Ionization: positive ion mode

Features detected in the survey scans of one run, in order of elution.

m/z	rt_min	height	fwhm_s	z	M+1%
694.717	17.20	2.9e1	3	-	-
547.500	17.20	2.0e1	5	-	-
509.485	17.20	1.8e1	6	-	-
497.479	17.20	1.6e1	4	-	-
129.990	17.21	5.0e1	20	-	-
487.368	17.21	4.3e1	4	-	-
574.532	17.21	4.3e1	25	-	-
362.931	17.21	3.8e1	4	-	-
670.630	17.21	3.6e1	16	-	-
645.609	17.21	3.2e1	6	-	-
617.583	17.21	3.1e1	8	-	-
508.485	17.21	3.1e1	8	-	-
605.903	17.21	2.9e1	23	-	-
515.357	17.21	2.3e1	5	-	-
530.839	17.21	2.0e1	11	-	-
112.086	17.21	1.7e1	6	-	-
741.888	17.21	1.6e1	4	-	-
652.667	17.22	5.6e1	14	1	51
355.282	17.22	4.7e1	10	-	-
589.549	17.22	4.2e1	27	-	-
534.500	17.22	3.9e1	14	-	-
600.550	17.22	3.9e1	6	-	-
526.537	17.22	3.8e1	6	-	-
704.698	17.22	3.7e1	9	-	-
420.325	17.22	3.7e1	6	-	-
584.594	17.22	3.3e1	8	-	-
716.705	17.22	2.9e1	3	-	-
523.488	17.22	2.7e1	4	-	-
103.960	17.22	1.5e1	4	-	-
652.675	17.23	5.8e1	6	-	-
624.637	17.23	5.7e1	7	-	-
575.417	17.23	3.9e1	11	-	-
368.389	17.23	3.7e1	5	-	-
702.690	17.23	3.7e1	4	-	-
663.670	17.23	3.2e1	5	-	-
701.669	17.23	2.6e1	9	-	-
679.699	17.23	1.8e1	4	-	-
532.380	17.23	1.7e1	4	-	-
754.726	17.23	1.7e1	5	-	-
550.527	17.23	5.3e1	2	-	-
588.547	17.23	5.1e1	17	-	-
672.649	17.23	4.6e1	13	-	-
524.523	17.23	4.6e1	3	-	-
623.633	17.23	3.3e1	4	-	-
182.189	17.23	3.2e1	9	-	-
215.126	17.23	2.9e1	3	-	-
598.515	17.23	2.0e1	3	-	-
359.239	17.23	1.9e1	3	-	-
710.676	17.23	1.8e1	5	-	-
500.522	17.23	1.6e1	8	-	-
304.302	17.23	1.5e1	13	-	-
690.685	17.24	4.6e1	16	-	-
427.307	17.24	2.2e1	4	-	-
533.493	17.24	2.0e1	4	-	-
602.565	17.25	5.3e1	36	-	-
619.600	17.25	4.9e1	5	-	-
692.703	17.25	4.4e1	9	-	-
598.625	17.25	3.4e1	11	-	-
522.497	17.25	3.2e1	11	-	-
496.482	17.25	3.1e1	5	-	-
589.540	17.25	3.0e1	4	-	-
615.546	17.25	2.8e1	7	-	-
712.669	17.25	2.3e1	4	-	-
494.465	17.25	2.2e1	6	-	-
627.555	17.25	2.1e1	7	-	-
559.495	17.25	2.0e1	2	-	-
112.090	17.25	1.9e1	5	-	-
569.850	17.25	1.6e1	6	-	-
393.291	17.25	1.2e1	3	-	-
607.596	17.26	4.7e1	17	-	-
570.594	17.26	3.0e1	9	-	-
561.508	17.26	2.9e1	7	-	-
427.297	17.26	2.8e1	10	-	-
569.583	17.26	2.7e1	13	-	-
492.461	17.26	1.9e1	11	-	-
147.933	17.26	1.4e1	7	-	-
603.427	17.26	1.2e1	5	-	-
538.534	17.27	5.4e1	13	-	-
413.270	17.27	4.9e1	10	-	-
694.502	17.27	4.3e1	4	-	-
583.607	17.27	3.7e1	6	-	-
631.592	17.27	3.2e1	4	-	-
572.513	17.27	3.1e1	8	-	-
512.508	17.27	3.0e1	9	-	-
600.535	17.27	2.8e1	4	-	-
186.147	17.27	1.9e1	5	-	-
487.359	17.28	5.5e1	8	-	-
554.563	17.28	5.5e1	9	-	-
765.546	17.28	4.9e1	5	-	-
548.510	17.28	4.7e1	6	-	-
565.551	17.28	3.6e1	6	-	-
704.710	17.28	3.3e1	6	-	-
566.885	17.28	3.0e1	10	-	-
558.498	17.28	2.7e1	14	-	-
734.791	17.28	2.1e1	4	-	-
707.496	17.28	2.1e1	2	-	-
644.616	17.28	4.4e1	3	-	-
680.691	17.28	3.9e1	5	-	-
642.595	17.28	3.8e1	28	-	-
508.935	17.28	2.1e1	4	-	-
170.098	17.28	1.3e1	10	-	-
609.618	17.29	4.7e1	10	-	-
709.514	17.29	4.4e1	6	-	-
577.540	17.29	3.6e1	6	-	-
534.493	17.29	3.0e1	5	-	-
544.482	17.29	2.2e1	4	-	-
730.727	17.29	2.1e1	5	-	-
823.541	17.29	1.7e1	4	-	-
301.154	17.29	1.5e1	7	-	-
243.123	17.29	1.2e1	4	-	-
666.695	17.30	4.7e1	11	-	-
567.566	17.30	3.5e1	13	-	-
700.674	17.30	3.3e1	5	-	-
535.506	17.30	3.0e1	3	-	-
728.715	17.30	2.0e1	5	-	-
870.750	17.30	1.8e1	8	-	-
103.956	17.30	1.8e1	12	-	-
645.515	17.30	1.2e1	5	-	-
355.279	17.31	5.0e1	10	-	-
304.972	17.31	3.5e1	9	-	-
654.619	17.31	3.4e1	7	-	-
601.546	17.31	2.8e1	5	-	-
615.558	17.31	2.6e1	4	-	-
444.333	17.31	2.4e1	4	-	-
526.528	17.32	3.6e1	4	-	-
455.308	17.32	2.5e1	3	-	-
726.681	17.32	2.3e1	4	-	-
546.509	17.32	2.3e1	3	-	-
612.640	17.32	2.0e1	3	-	-
1021.665	17.32	1.9e1	4	-	-
746.748	17.32	1.9e1	6	-	-
540.429	17.32	1.4e1	3	-	-
631.604	17.33	3.2e1	4	-	-
520.485	17.33	3.0e1	10	-	-
718.725	17.33	2.6e1	9	-	-
532.477	17.33	2.5e1	8	-	-
541.557	17.33	2.1e1	8	-	-
482.469	17.33	1.8e1	5	-	-
641.577	17.33	1.6e1	7	-	-
559.377	17.33	1.4e1	3	-	-
696.671	17.34	2.7e1	3	-	-
611.627	17.34	2.6e1	4	-	-
498.504	17.34	2.3e1	4	-	-
657.623	17.34	2.0e1	8	-	-
624.439	17.34	1.8e1	4	-	-
664.683	17.34	4.9e1	4	1	63
619.599	17.34	3.7e1	13	-	-
672.637	17.34	3.6e1	4	-	-
512.522	17.34	3.5e1	7	-	-
579.564	17.34	3.4e1	6	-	-
577.546	17.34	3.4e1	4	-	-
583.593	17.34	3.4e1	6	-	-
182.192	17.34	3.2e1	16	-	-
532.487	17.34	2.3e1	7	-	-
637.413	17.34	2.1e1	7	-	-
471.327	17.34	1.9e1	5	-	-
841.800	17.34	1.6e1	9	-	-
860.617	17.34	1.2e1	4	-	-
593.582	17.35	5.1e1	19	-	-
633.616	17.35	4.4e1	3	-	-
686.657	17.35	4.1e1	8	-	-
672.643	17.35	4.1e1	21	-	-
551.535	17.35	4.0e1	12	-	-
589.541	17.35	3.3e1	12	-	-
654.605	17.35	2.7e1	5	-	-
629.573	17.35	2.5e1	4	-	-
102.092	17.35	1.8e1	4	-	-
678.690	17.36	4.7e1	7	-	-
524.513	17.36	4.1e1	7	-	-
589.552	17.36	3.5e1	7	-	-
537.514	17.36	2.8e1	8	-	-
734.764	17.36	2.7e1	5	-	-
586.524	17.36	2.4e1	5	-	-
703.681	17.36	2.3e1	5	-	-
550.538	17.37	5.2e1	7	-	-
581.581	17.37	4.4e1	17	-	-
658.636	17.37	3.8e1	5	-	-
750.540	17.37	2.3e1	4	-	-
571.483	17.37	2.1e1	13	-	-
401.938	17.38	3.5e1	17	-	-
680.710	17.38	2.7e1	4	-	-
427.290	17.38	2.6e1	5	-	-
644.605	17.39	5.5e1	6	-	-
704.693	17.39	3.6e1	5	-	-
600.549	17.39	2.8e1	3	-	-
720.727	17.39	2.8e1	5	1	68
539.521	17.39	2.5e1	5	-	-
625.663	17.39	2.3e1	6	-	-
715.697	17.39	1.7e1	4	-	-
112.086	17.39	1.6e1	12	-	-
443.325	17.39	5.5e1	6	-	-
718.712	17.39	3.3e1	4	-	-
528.545	17.39	2.2e1	4	-	-
576.927	17.39	1.2e1	5	-	-
635.629	17.40	4.5e1	15	-	-
637.634	17.40	3.9e1	6	-	-
704.704	17.40	3.6e1	6	-	-
691.152	17.40	1.2e1	4	-	-
652.675	17.41	4.8e1	5	-	-
663.664	17.41	3.4e1	6	-	-
